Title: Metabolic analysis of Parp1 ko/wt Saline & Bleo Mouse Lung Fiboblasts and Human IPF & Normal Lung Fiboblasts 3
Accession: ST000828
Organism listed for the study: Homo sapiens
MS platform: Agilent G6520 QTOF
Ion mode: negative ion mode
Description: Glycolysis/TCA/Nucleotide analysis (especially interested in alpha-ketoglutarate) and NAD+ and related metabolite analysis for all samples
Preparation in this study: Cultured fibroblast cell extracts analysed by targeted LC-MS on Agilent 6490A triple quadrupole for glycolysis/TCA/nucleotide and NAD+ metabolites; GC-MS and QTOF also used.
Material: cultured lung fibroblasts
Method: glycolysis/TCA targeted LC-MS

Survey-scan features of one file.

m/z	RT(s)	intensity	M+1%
183.962	619	7.4e2	-
264.108	620	2.3e3	-
775.901	620	1.6e3	104
369.227	620	1.3e3	-
776.899	620	1.1e3	80
223.026	620	9.5e2	-
173.006	620	8.0e2	-
161.994	621	7.0e2	-
303.050	622	1.7e3	-
263.057	622	1.7e3	-
345.087	622	1.4e3	-
327.012	622	8.9e2	-
292.070	622	8.9e2	-
423.089	622	8.7e2	-
807.986	623	2.1e3	-
1176.234	623	1.1e3	49
728.997	623	1.0e3	-
796.020	623	8.1e2	-
151.050	623	8.1e2	-
999.013	623	7.1e2	-
194.905	624	9.5e2	-
274.052	625	1.9e3	21
210.931	625	1.1e3	-
174.990	625	7.3e2	-
983.988	626	1.5e3	-
877.438	626	1.0e3	64
245.093	626	7.6e2	-
1080.008	626	7.5e2	-
394.160	627	8.5e2	-
187.102	627	8.5e2	-
195.034	628	1.1e3	-
325.019	629	2.2e3	-
261.131	629	2.0e3	17
316.067	629	1.0e3	-
768.527	629	9.5e2	-
204.066	630	1.9e3	-
806.239	630	9.0e2	-
227.201	631	1.1e3	-
327.016	631	1.1e3	-
878.441	631	9.1e2	54
